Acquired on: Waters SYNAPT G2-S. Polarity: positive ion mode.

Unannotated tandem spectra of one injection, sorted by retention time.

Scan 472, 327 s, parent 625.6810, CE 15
strong (>30%): 625.6769 226.1203 496.2749 383.1761 170.0619 471.9464 608.9880 129.1050 164.1170 372.1104 532.7053 243.1043 270.1996 473.7303

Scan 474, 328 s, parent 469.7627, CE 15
strong (>30%): 297.1669
medium (5-30%): 297.1734 385.1184 177.0907 446.2460 129.1014 226.1596 109.0652 276.1932 210.0238 255.0876 294.1497 417.2346 297.0138

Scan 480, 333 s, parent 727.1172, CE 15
strong (>30%): 173.1278
medium (5-30%): 129.1024 321.1957 136.0766 442.3570 715.4297 424.3989 714.1422 378.2310 705.3967 667.6637 710.8284 645.3423 149.0280

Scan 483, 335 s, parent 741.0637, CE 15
strong (>30%): 741.0668 187.1078 679.0225 603.6430 641.3361 641.9958 603.9700 641.6718 604.3098 622.0135
medium (5-30%): 735.4055 689.8821 674.3683 727.3970

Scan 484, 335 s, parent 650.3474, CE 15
strong (>30%): 650.3438 648.1527 642.0047 129.1049 546.6620 447.6935 120.0822 110.0703 481.3179 319.0692 113.0698 526.2454 467.1382 511.1369

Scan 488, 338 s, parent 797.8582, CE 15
strong (>30%): 797.8626 120.0820 162.0927
medium (5-30%): 793.8495 494.7572 793.6016 226.1205 207.1131 217.0968 793.3516 121.0848 754.5098 764.3758 129.1026

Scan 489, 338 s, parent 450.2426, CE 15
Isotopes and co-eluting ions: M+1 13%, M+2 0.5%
strong (>30%): 450.2435
medium (5-30%): 258.1508
weak (<5%): 277.1776 329.0739 275.1686 321.2375 229.1125 260.2708 445.3480 123.8877 230.9771 275.1582 351.2901 299.2673

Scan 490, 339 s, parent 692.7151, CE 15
strong (>30%): 662.1761 110.0714 523.2993 692.7089 690.5406 239.1555 657.8452 665.2426 690.0527 571.6213 270.1921 129.1042 680.2207 688.3671

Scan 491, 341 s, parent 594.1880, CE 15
strong (>30%): 180.1004 292.1188
medium (5-30%): 382.7555 136.0762 512.7302 110.0722 292.1109 359.8603 373.2126 588.2783 572.6252 129.0981 372.2000 398.9587

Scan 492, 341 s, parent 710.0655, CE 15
strong (>30%): 647.0485 120.0817 127.0857 129.1026 618.3178 655.9749 468.2544 342.2223 683.3459 678.3560 596.2408 583.9908 312.7266 550.5780

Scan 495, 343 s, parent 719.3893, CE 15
strong (>30%): 599.3116 120.0804 719.3949
medium (5-30%): 687.6950 716.1869 600.3159 473.7699 136.0758 715.5823 129.1028 549.7773 130.0507 667.3615 594.6185

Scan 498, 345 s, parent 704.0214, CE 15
strong (>30%): 110.0704 666.7845 635.2984 677.2196 652.2537 352.1390 629.3525 659.7622 120.0787 647.3020 655.9460 136.0755 594.2717 697.2839

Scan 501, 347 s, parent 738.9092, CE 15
strong (>30%): 738.9106 709.6370
medium (5-30%): 129.1022 684.8703 136.0767 709.3854 110.0716 120.0802 702.3934 710.1529 593.0060 684.6132 637.3790 249.1005

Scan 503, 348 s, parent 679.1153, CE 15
strong (>30%): 120.0820 129.1029 597.3256 679.1086 553.2521 673.6170 572.0245 287.8198 425.7779 632.3553 676.7403 481.7559 648.6367 624.3044

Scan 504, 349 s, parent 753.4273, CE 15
strong (>30%): 528.2556 159.0928 691.2758 753.4307 226.1179 136.0780 429.1871 710.8757
medium (5-30%): 677.0715 718.0789 748.5499 679.3215 700.7200 682.8352

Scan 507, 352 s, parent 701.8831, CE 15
strong (>30%): 187.1445 643.3420 663.3417
medium (5-30%): 643.8414 701.8749 101.0718 136.0765 608.3228 142.1221 143.1173 599.3215 701.8927 129.1029 645.3520

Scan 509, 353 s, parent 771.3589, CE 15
strong (>30%): 771.3639 201.1223 593.3094 764.9168 207.1144 721.5511 593.6454 698.1124 766.1729 493.1906 201.1284 129.1007 274.1042 700.7968

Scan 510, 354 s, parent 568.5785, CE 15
strong (>30%): 391.2388 136.0759 129.1029 390.2294
medium (5-30%): 209.1313 392.2448 393.2446 542.3246 215.1807 279.1187 202.0883 152.0849 173.0925 126.0738

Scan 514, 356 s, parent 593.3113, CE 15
strong (>30%): 521.4753 120.0820 554.6285 129.1033 399.2108 531.7515 448.2724 521.6349 362.7997 526.4377 337.6644 590.2627 132.0819 552.3003

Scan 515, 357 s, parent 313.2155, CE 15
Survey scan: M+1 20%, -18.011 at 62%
strong (>30%): 157.1018 145.0998 254.2003 179.0871 128.0628 143.0858 195.1173 183.1146 164.0327 159.1181 119.0863 120.0806 214.1078 213.1462

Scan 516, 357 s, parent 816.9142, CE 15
strong (>30%): 807.7297 746.6366 815.0275 813.8546 772.1946 709.4780 810.3845 129.1054 120.0809 714.1821 229.1554 696.1794 776.0148 201.0915

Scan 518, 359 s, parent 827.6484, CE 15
strong (>30%): 787.8258 787.6288 788.0270 788.2252 827.6479
medium (5-30%): 788.4261 787.4290 129.1024 173.1292 788.4421 787.4084 788.6276 784.2197 120.0808

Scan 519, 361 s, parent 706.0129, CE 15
strong (>30%): 693.6342 470.2815 685.8510 574.3049 625.3186 488.2907 531.9332 120.0797 532.7305 589.8646 620.2373 431.1316 484.2610 488.9309

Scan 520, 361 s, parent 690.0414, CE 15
strong (>30%): 129.1031 120.0812 155.1161 173.1281 263.1033 428.2296 632.3381 169.1377
medium (5-30%): 110.0724 536.6143 375.1985 141.1048 212.1485 625.8370

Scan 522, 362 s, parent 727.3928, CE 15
strong (>30%): 120.0803 129.1048 549.9316 658.7127 703.1428 724.3746 491.9609 712.8920 699.3786 121.0830 696.7384 238.1218 612.9980 475.7693

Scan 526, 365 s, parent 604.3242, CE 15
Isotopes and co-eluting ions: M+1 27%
strong (>30%): 120.0812
medium (5-30%): 304.1277 256.1451 121.0848 387.2206 159.0910 125.0725 138.0564 284.1359 322.1378 387.7209 272.1753 490.2948
weak (<5%): 144.0804

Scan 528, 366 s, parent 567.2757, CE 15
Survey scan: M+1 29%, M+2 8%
strong (>30%): 390.2340 135.9755 423.2574 567.2698 120.0816 391.2346 310.1726 377.2547 392.2487
medium (5-30%): 527.3114 389.2369 310.1792 221.0256 274.1265

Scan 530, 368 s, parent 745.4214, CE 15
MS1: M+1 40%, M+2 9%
strong (>30%): 745.4205 272.1749
medium (5-30%): 614.3268 159.0919 596.3195 269.1599 184.0719 501.2440 187.0884 200.1423 227.1555 144.0804 679.9728 255.1451

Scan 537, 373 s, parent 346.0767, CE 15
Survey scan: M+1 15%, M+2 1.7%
strong (>30%): 303.0345 275.0389 209.0484
medium (5-30%): 274.0439 346.0740 246.0137 289.0555 263.0401 302.0437 210.0525 273.0370 302.0365 233.1243 304.0367

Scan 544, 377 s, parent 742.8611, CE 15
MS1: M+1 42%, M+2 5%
strong (>30%): 719.5464 719.7097 719.8849 684.0416 720.0538 331.1454 259.0910 742.8589
medium (5-30%): 713.7112 651.0562 120.0817 600.8375 697.7147 677.3906

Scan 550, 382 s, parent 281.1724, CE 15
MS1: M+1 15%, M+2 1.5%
strong (>30%): 281.1715
medium (5-30%): 223.0622 130.0689 223.0668 250.0701 159.1155 231.0207 115.0546 164.0501 144.0584 210.0804 226.0889 250.0781 103.0560

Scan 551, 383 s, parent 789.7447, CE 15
strong (>30%): 265.1184 350.2083 789.7533 197.1324 225.0912 787.4500 215.1390 777.1259 670.3702 450.3023 274.1450 568.3190 609.3167 667.3271

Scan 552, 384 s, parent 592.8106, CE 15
strong (>30%): 126.0550 344.1727 204.0881 495.2629 204.0813 314.1035 126.0587 347.2180 486.5403 367.0256 304.9951 344.0656
medium (5-30%): 434.1955 168.0663

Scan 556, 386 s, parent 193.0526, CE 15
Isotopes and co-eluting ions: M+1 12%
strong (>30%): 164.0502 193.0511 138.0466
medium (5-30%): 147.0443 137.0412 124.0762 151.0555 165.0568 152.0615 111.0572
weak (<5%): 155.0493 113.9650 167.0723 132.0248

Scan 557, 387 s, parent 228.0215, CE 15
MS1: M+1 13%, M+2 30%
strong (>30%): 193.0525
medium (5-30%): 160.0782 164.0482 153.0702 117.0682 175.0779 143.0830 156.0941 173.0146 194.0546 163.0754 129.0686 165.0606 169.0148

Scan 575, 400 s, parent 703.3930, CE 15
strong (>30%): 343.1631 591.3165 344.1671
medium (5-30%): 343.1726 592.3293 592.3162 466.2348 593.3093 459.1346
weak (<5%): 164.0732 240.9712 345.1730 606.2137 467.2473

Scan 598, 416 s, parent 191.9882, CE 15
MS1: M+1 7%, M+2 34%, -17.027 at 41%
strong (>30%): 164.0505 151.0512
medium (5-30%): 149.0067 138.0468 105.0728 120.0568 131.0849 190.0569 145.0976 178.0822 123.0818 122.0598 152.9826 189.0672

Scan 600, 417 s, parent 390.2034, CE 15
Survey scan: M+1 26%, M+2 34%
strong (>30%): 150.1628
medium (5-30%): 149.0240 353.2452 320.2597 105.0720 204.0922 275.2003 387.1416 145.1028 144.0598 355.2021 163.0063 332.9464 104.0618

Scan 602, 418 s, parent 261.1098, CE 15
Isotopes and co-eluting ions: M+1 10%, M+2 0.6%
strong (>30%): 227.0582 199.1317
medium (5-30%): 199.0627 108.8807 209.0470 102.0020 114.9706 209.1149 152.9601 170.0603 217.0060 189.0109 171.0668 190.0871

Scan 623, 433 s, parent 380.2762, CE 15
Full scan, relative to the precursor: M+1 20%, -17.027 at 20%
strong (>30%): 380.2760 121.0246
medium (5-30%): 193.9856 225.1257 194.0438 173.0968 125.0063 189.0634 232.1208 135.1216 161.1328 199.0244 212.0725 176.1637

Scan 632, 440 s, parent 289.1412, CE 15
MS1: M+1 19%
strong (>30%): 203.0714 280.1702 204.0776 280.1930 137.0622 258.9656 156.0935 106.0852 157.0712 135.0837 261.0529 229.2410 124.8354 149.0962

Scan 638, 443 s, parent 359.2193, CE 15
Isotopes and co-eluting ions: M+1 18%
strong (>30%): 359.2191
weak (<5%): 343.2235 315.8350 132.9471 285.9672 191.0111 356.4370 311.9735 204.1199 265.3333 170.1715 332.7913 277.2584 107.0889

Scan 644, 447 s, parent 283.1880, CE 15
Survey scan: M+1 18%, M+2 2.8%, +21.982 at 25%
strong (>30%): 130.0056 255.2084 134.9208 204.1140 159.1186 251.0730 146.1719 276.0781 223.0896 133.8662 211.2693 243.9679 143.0934 179.0864

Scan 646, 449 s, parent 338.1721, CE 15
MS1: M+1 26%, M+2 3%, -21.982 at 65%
strong (>30%): 150.0000 277.0707 321.2607 185.1352 297.1031 133.1007 157.1021 105.0717 124.0070 235.2047 207.0600 109.1000 107.0866 225.1652

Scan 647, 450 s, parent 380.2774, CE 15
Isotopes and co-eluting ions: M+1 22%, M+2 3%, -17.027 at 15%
strong (>30%): 187.1122 120.0491 189.0569 105.0675 259.0288 142.0798 255.1125 168.9252 193.0933 272.1185 244.0888 161.1342 152.0141 109.1020

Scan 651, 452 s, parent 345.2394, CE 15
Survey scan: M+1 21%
strong (>30%): 345.2401
medium (5-30%): 329.1749 209.0510 280.1317 168.9484 279.1649 175.0462 225.0509 231.2097 265.0236 191.0368 243.0927 249.0765 247.0640

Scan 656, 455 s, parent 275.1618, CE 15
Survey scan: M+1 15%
strong (>30%): 275.1601 189.0903 195.8240 131.0871 115.0572 216.1243 264.2404 111.0004 165.0705 129.0686 160.0709 126.0375 233.1913
medium (5-30%): 200.0395

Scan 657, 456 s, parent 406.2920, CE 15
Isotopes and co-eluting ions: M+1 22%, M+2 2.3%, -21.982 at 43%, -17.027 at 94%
strong (>30%): 406.2931
medium (5-30%): 245.1548 217.0340 365.2088 261.1093 396.8477 143.0896 154.1405 263.0353 207.0673 377.8586 389.1922 195.0724 189.0903

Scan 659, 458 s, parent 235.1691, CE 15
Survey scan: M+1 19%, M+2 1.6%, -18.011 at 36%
strong (>30%): 135.1147 141.0718 104.0636 135.0944 175.1492 117.0437 119.0850 159.1211 219.1189 147.0117 150.0326 166.0922 176.0663 126.0672

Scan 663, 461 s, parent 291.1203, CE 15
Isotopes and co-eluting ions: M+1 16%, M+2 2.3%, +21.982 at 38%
strong (>30%): 213.0876 107.0843 177.0513 248.0581 142.0795 151.0450 135.1198 140.0338 193.0527 120.9986 126.0591 171.1146 175.1472 225.9232

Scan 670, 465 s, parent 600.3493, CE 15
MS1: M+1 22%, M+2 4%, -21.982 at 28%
strong (>30%): 600.3495
medium (5-30%): 113.9790 441.2226 509.7708 359.1754 462.2208 285.0491 362.4342 416.2219 459.1943 437.4260 417.9257 579.5661 263.0312

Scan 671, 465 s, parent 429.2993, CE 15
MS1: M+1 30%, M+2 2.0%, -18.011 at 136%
strong (>30%): 365.2443 400.2133 207.1162 176.1162 185.0966 145.1004 198.0160 117.0695 354.7964 189.0093 361.1644 365.1653 217.1955 393.1530

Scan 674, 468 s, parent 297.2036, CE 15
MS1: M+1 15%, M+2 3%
strong (>30%): 156.1378 288.0485 269.8458 291.3639 192.8140 272.2809 143.0828 167.2010 269.2242 208.2596 287.8148 141.1472 176.9169 288.2952

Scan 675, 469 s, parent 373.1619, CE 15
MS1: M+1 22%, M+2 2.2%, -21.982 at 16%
strong (>30%): 313.9097 143.0915 373.1578 123.0467 128.0611 169.0988 281.2247 238.0421 157.0987 315.1572 354.0312 302.1786 237.1705 349.0853

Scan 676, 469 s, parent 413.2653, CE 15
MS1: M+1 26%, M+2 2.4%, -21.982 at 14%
strong (>30%): 413.2612 119.0865 159.1146 313.6799 126.8548 133.1004 273.0598 374.1176 337.2077 175.1117 155.0835 219.0612 232.9843 105.0720

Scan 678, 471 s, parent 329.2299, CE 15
strong (>30%): 193.0531 245.0469 273.0588 228.0212 257.0474 271.0612
medium (5-30%): 165.0584 234.0790 329.2322 194.0543 164.0490 314.0871 266.1515 107.0878

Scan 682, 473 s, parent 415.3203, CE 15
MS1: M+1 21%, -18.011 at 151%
strong (>30%): 206.2506 218.9579 119.0868
medium (5-30%): 386.1472 242.0892 187.9206 167.0749 293.6888 288.0347 343.2230 136.9913 217.8577 211.1018 187.0524

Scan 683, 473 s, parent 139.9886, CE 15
strong (>30%): 138.3183

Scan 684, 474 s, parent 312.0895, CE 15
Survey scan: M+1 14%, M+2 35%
strong (>30%): 219.0264 272.8871 128.0651 193.0524 141.0668 107.0852 166.0789 271.0597 169.9320 182.0762 124.9893 133.9291 129.0714 120.0800

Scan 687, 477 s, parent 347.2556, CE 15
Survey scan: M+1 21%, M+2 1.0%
strong (>30%): 203.8782 331.1289 328.1111 347.2563 289.1787 172.0725 278.0413 291.1625 293.0001 115.0968 239.0614 206.1311 164.1391 246.0903

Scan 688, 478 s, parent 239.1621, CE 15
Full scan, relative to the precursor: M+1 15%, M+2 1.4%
strong (>30%): 171.1202 155.0843 171.0563 173.1351 191.0064 210.1038 103.9326
medium (5-30%): 184.0765 198.0966 137.0959 213.1081 157.8911 137.9786 119.0876

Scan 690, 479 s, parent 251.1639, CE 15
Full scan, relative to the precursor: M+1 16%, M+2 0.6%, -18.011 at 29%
strong (>30%): 189.8695 120.0745 169.1058 121.1056 193.0538 208.2042 204.0811 167.0378 133.9059 196.1222
medium (5-30%): 122.0622 159.0791 143.0833

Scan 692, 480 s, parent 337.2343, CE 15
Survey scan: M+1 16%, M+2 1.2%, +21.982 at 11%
strong (>30%): 337.2340 307.7363
medium (5-30%): 102.9312 287.1904 214.8677 312.0563 290.1215 186.8698 164.0466 219.8795 298.7881 290.3164 105.0688 189.8080

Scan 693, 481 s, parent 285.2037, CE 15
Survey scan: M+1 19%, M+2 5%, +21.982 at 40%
strong (>30%): 244.0648 218.9663 240.1036 256.0388 131.0856 158.0906 145.0907 145.1003 109.1042 251.1490 169.0838 179.0740 233.8791 231.0501

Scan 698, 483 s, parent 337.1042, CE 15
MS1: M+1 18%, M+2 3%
strong (>30%): 337.1030
medium (5-30%): 323.1621 201.0902 193.0562 184.8896 313.8128 329.7957 303.3553 286.8758 174.8799 299.0824 170.9855 187.0881 230.9305

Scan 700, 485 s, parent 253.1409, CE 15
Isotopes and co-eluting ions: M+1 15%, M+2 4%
strong (>30%): 220.0865 196.1116 186.1357 127.9418 171.1179 123.1196 165.0699 239.0627 163.0051 213.1630 197.8753

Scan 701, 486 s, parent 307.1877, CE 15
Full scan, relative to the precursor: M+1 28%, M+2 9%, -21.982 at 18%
strong (>30%): 193.0552 307.1857 289.1781 190.1526 265.1435 109.0747 157.9706 205.0564 137.9842 172.9882 179.0389 153.0232 154.0800 172.0021

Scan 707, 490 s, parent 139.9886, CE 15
strong (>30%): 118.9674

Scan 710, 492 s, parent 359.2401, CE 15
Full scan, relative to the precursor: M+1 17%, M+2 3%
strong (>30%): 359.2410
weak (<5%): 263.7504 269.2426 116.9990 279.1685 316.2092 348.8591 304.7887 323.1655 237.8981 203.0519 225.9869 239.2169 261.0603

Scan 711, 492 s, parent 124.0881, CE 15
strong (>30%): 107.0581 118.7410

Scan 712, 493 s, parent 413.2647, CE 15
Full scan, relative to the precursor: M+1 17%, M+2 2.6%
strong (>30%): 282.8230 301.1409 175.1346 341.1718 162.9400 153.0267 243.1778 285.9921 201.1667 341.3170 211.1125 159.1156 132.0831 213.1527

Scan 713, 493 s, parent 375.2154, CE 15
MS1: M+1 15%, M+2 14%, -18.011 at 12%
strong (>30%): 163.9312 131.0847
medium (5-30%): 292.1211 285.1849 358.3081 162.0452 177.0912 301.1779 221.0322 109.9953 349.3117 232.0800 244.8931 268.8226

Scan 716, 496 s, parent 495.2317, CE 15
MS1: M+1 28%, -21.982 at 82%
strong (>30%): 495.2318
medium (5-30%): 104.1058 184.0700 435.2133 319.1992
weak (<5%): 180.1773 116.9923 489.5318 184.0745 399.3588 110.8552 413.6750 322.1377 372.4178

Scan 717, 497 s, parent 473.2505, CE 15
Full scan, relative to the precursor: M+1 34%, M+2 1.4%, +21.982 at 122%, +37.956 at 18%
strong (>30%): 337.7839 473.2516 432.1452 301.1371 251.0529 354.2749 339.1921 350.6804
medium (5-30%): 107.0866 279.8161 391.1864 166.0955 346.0823 135.0046

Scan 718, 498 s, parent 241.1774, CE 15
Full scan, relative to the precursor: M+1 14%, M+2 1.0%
strong (>30%): 181.0469 223.8878 143.0881 158.0748 131.0875 227.1142 196.1056 218.9157 211.1009 229.0944 227.1614 155.0616

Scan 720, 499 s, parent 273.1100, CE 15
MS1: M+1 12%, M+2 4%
strong (>30%): 181.0832 172.0728 144.0886 128.0646 200.0302 215.1423 151.9148 229.7365 148.1195 125.9759 244.1257 175.0600 188.1254 145.1026

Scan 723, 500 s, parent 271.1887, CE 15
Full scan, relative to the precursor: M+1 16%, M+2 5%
strong (>30%): 107.0856 134.0996 141.0709 234.0902 190.9696 257.1488 199.0854 157.0274 181.1013 225.0893 152.9835 134.0743 122.9088 248.1655

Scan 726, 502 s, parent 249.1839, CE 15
strong (>30%): 103.9564 126.1281 204.0988 133.0338 147.1134 150.9096 129.0695 212.0726 178.9124 165.0683 179.0352

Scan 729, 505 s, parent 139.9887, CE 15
strong (>30%): 100.9576 138.0901 132.2368

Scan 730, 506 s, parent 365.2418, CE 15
strong (>30%): 209.0567 257.2298 150.0572 119.0852 123.0641 191.1378 128.0179 136.9918

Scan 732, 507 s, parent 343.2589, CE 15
strong (>30%): 164.0523 285.0417 245.0464 302.0829 171.1144 206.9788 150.0065 238.0659 159.1150 173.0079 180.0094 254.2907
medium (5-30%): 178.0307 229.0250

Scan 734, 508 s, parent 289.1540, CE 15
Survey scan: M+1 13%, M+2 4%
strong (>30%): 203.7571 146.8459 242.9254 206.9362 253.2964 253.0878 249.2720 118.9235 194.9358 114.0931 236.2077 271.2397 230.0868 149.8961

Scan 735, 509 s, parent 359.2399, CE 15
strong (>30%): 359.2406
medium (5-30%): 268.8732 332.2787 340.3543 342.0528 106.0849 268.0406 240.2682 340.3653 332.2535 102.0911 273.0456 114.9870 217.9739

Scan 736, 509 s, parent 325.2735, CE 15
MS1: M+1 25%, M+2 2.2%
strong (>30%): 287.2019 325.2712 200.8687 186.2219 287.1940 174.1029 206.1482 162.1319 228.0256 180.0444 131.9570 220.0976 288.2016 174.1866

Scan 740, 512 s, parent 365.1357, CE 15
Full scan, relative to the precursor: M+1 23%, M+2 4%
strong (>30%): 324.3246 365.1328
medium (5-30%): 273.8122 308.1072 316.8464 152.1580 319.2568 240.9698 185.7988 209.8728 167.0935 255.2319 316.1247 343.7221

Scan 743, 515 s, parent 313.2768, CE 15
strong (>30%): 259.0801 187.1151 171.0765 222.0782 226.0723 154.0614 230.9984 253.0978 215.1402 248.9870 180.8689 206.1550

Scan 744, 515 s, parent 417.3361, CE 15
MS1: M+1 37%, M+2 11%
strong (>30%): 184.8915 254.8068 140.0692 296.2489 311.2939 156.9283 377.1411 406.8665 297.2881 413.8556 234.9690 229.1226 295.8109 312.2914

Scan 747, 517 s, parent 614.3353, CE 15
strong (>30%): 614.3312
medium (5-30%): 510.1653 253.1386 259.1231 391.1938 365.1353 310.9430 498.0194 510.2189 588.7142 269.1957 532.5038 336.0026 417.2141

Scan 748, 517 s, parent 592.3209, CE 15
strong (>30%): 592.3226
medium (5-30%): 270.9231 565.3181 263.8925 186.9148 260.8278 557.7979 544.7539 312.3344 331.0514 201.1213 482.7940 256.2139
weak (<5%): 415.1660

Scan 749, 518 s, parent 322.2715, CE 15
strong (>30%): 128.9542 112.9032 158.1053 277.2331 280.1762 293.0305 152.8328 246.1105 135.8274 278.1563 282.2261 166.0863

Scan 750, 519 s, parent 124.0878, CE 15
strong (>30%): 124.0883 104.3140
